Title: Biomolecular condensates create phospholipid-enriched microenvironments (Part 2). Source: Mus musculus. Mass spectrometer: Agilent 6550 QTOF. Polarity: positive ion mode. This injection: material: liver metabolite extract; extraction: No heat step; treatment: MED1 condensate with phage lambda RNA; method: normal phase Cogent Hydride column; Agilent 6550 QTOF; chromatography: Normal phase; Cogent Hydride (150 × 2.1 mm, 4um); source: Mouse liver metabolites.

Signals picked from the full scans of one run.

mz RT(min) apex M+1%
420.3 26.33 6.4e3 -
239.1 26.34 7.1e3 -
163.1 26.36 1.1e4 -
318.1 26.36 5.3e3 -
342.2 26.38 6.8e3 -
64.0 26.41 5.5e3 -
368.0 26.41 5.2e3 -
638.1 26.41 5.0e3 -
111.1 26.46 2.6e4 -
337.1 26.46 1.6e4 -
629.2 26.46 1.5e4 -
283.3 26.46 4.0e3 -
176.1 26.48 2.7e4 -
462.1 26.48 1.9e4 -
449.3 26.48 1.1e4 -
117.1 26.49 3.5e4 -
129.1 26.49 8.0e3 -
187.1 26.49 4.6e3 -
184.1 26.51 2.1e4 -
645.1 26.51 1.5e4 25
119.1 26.51 1.3e4 -
147.1 26.51 1.2e4 -
667.1 26.51 8.5e3 -
212.2 26.51 5.3e3 -
149.1 26.52 1.5e4 -
661.1 26.52 1.3e4 -
683.1 26.52 8.6e3 -
173.1 26.52 7.9e3 -
375.0 26.52 5.0e3 -
177.1 26.52 3.7e3 -
411.0 26.52 3.4e3 -
357.2 26.52 3.0e3 -
353.0 26.54 3.2e4 12
721.0 26.54 5.2e3 -
384.2 26.54 2.8e3 -
236.1 26.56 1.5e4 -
391.0 26.56 1.3e4 -
834.9 26.56 4.4e3 -
143.1 26.57 2.1e4 18
226.2 26.57 1.1e4 -
212.2 26.57 1.1e4 -
428.9 26.57 8.4e3 -
97.1 26.57 7.6e3 -
238.1 26.57 5.7e3 -
209.0 26.57 5.2e3 -
287.2 26.57 5.0e3 -
70.1 26.57 2.4e3 -
130.1 26.59 1.6e4 -
227.1 26.59 1.5e4 -
222.1 26.59 1.4e4 23
255.2 26.59 1.2e4 30
266.1 26.59 9.3e3 -
153.1 26.59 5.0e3 -
466.9 26.59 4.8e3 -
441.3 26.59 3.2e3 -
482.9 26.61 3.6e4 18
432.9 26.61 3.3e4 -
580.9 26.61 3.1e4 -
724.8 26.61 3.1e4 -
678.8 26.61 3.0e4 -
223.0 26.61 3.0e4 19
316.9 26.61 2.9e4 -
218.9 26.61 2.7e4 24
209.1 26.61 2.4e4 -
242.3 26.61 2.3e4 -
193.1 26.61 2.2e4 -
41.0 26.61 2.1e4 -
235.9 26.61 2.1e4 -
776.8 26.61 1.9e4 20
137.9 26.61 1.8e4 -
124.1 26.61 1.7e4 -
446.9 26.61 1.7e4 -
303.1 26.61 1.7e4 -
129.1 26.61 1.6e4 -
414.9 26.61 1.6e4 -
278.2 26.61 1.6e4 27
680.8 26.61 1.5e4 -
233.1 26.61 1.5e4 -
582.9 26.61 1.5e4 -
484.9 26.61 1.3e4 -
512.9 26.61 1.2e4 -
206.1 26.61 1.2e4 -
778.8 26.61 1.2e4 -
421.0 26.61 1.2e4 45
194.1 26.61 1.2e4 -
119.1 26.61 1.1e4 -
162.1 26.61 1.1e4 -
136.1 26.61 1.0e4 -
120.9 26.61 1.0e4 -
234.2 26.61 9.9e3 -
130.1 26.61 9.6e3 -
122.1 26.61 9.0e3 -
185.1 26.61 8.7e3 -
207.1 26.61 6.6e3 -
214.2 26.61 5.9e3 -
922.9 26.61 5.6e3 -
218.1 26.61 5.5e3 -
196.1 26.61 5.3e3 -
141.0 26.61 5.3e3 -
205.1 26.61 5.1e3 -
285.2 26.61 4.7e3 -
323.2 26.61 4.4e3 -
205.2 26.61 4.3e3 -
662.9 26.61 4.3e3 -
248.2 26.61 4.2e3 -
213.2 26.61 4.1e3 -
207.1 26.61 3.8e3 -
250.1 26.61 3.8e3 -
780.9 26.61 3.5e3 -
165.1 26.61 3.2e3 -
760.9 26.61 3.0e3 -
120.0 26.61 2.8e3 -
240.2 26.61 2.6e3 -
115.1 26.62 2.6e4 -
88.1 26.62 2.3e4 -
125.1 26.62 1.7e4 -
116.1 26.62 1.6e4 -
192.1 26.62 1.5e4 -
123.1 26.62 1.4e4 -
116.1 26.62 1.4e4 -
155.1 26.62 1.4e4 -
383.0 26.62 1.3e4 -
97.1 26.62 1.3e4 -
128.1 26.62 1.3e4 -
130.2 26.62 1.2e4 -
167.1 26.62 1.1e4 -
188.2 26.62 1.0e4 -
155.1 26.62 1.0e4 -
109.1 26.62 1.0e4 -
99.1 26.62 9.9e3 -
154.1 26.62 9.8e3 -
122.1 26.62 9.5e3 -
157.1 26.62 8.8e3 -
132.1 26.62 8.6e3 -
95.1 26.62 7.3e3 -
166.1 26.62 6.9e3 -
195.2 26.62 6.7e3 -
168.1 26.62 6.6e3 -
108.1 26.62 6.4e3 -
169.1 26.62 5.3e3 -
208.0 26.62 5.1e3 -
164.1 26.62 4.8e3 -
181.1 26.62 4.7e3 -
84.1 26.62 4.6e3 -
182.1 26.62 4.2e3 -
141.1 26.62 4.1e3 -
151.1 26.62 4.0e3 -
200.1 26.62 2.7e3 -
128.1 26.64 1.9e4 -
110.1 26.64 1.8e4 -
85.1 26.64 1.6e4 -
246.2 26.64 1.6e4 -
142.1 26.64 1.4e4 -
126.1 26.64 1.3e4 -
161.1 26.64 1.2e4 -
850.9 26.64 1.1e4 31
100.1 26.64 1.1e4 -
852.9 26.64 8.1e3 -
182.2 26.64 7.1e3 -
98.1 26.64 5.1e3 -
133.1 26.64 4.5e3 -
363.2 26.64 4.0e3 -
114.1 26.64 3.4e3 -
197.1 26.64 3.1e3 -
196.2 26.64 3.0e3 -
101.1 26.64 2.7e3 -
168.1 26.66 7.4e3 -
320.2 26.66 7.3e3 -
164.1 26.66 6.6e3 -
777.0 26.66 6.3e3 -
277.1 26.66 5.6e3 -
292.2 26.66 4.2e3 -
197.2 26.66 4.1e3 -
297.2 26.66 2.7e3 -
836.9 26.66 2.2e3 -
383.3 26.67 1.7e4 24
812.9 26.67 6.8e3 -
759.0 26.67 6.2e3 -
298.2 26.67 5.5e3 -
231.1 26.67 3.1e3 -
42.0 26.67 2.8e3 -
775.0 26.69 1.4e4 34
739.0 26.69 5.5e3 -
146.2 26.69 5.1e3 -
203.2 26.69 4.9e3 -
796.9 26.69 3.8e3 -
155.2 26.69 3.6e3 -
109.1 26.69 3.0e3 -
299.2 26.69 2.9e3 -
1105.0 26.69 2.1e3 -
737.0 26.71 1.6e4 30
461.4 26.71 9.7e3 -
163.1 26.71 7.4e3 -
227.2 26.71 6.3e3 -
161.1 26.71 6.2e3 -
1067.1 26.71 4.5e3 -
343.3 26.71 4.4e3 -
315.2 26.71 3.8e3 -
357.3 26.71 3.5e3 -
814.9 26.71 3.3e3 -
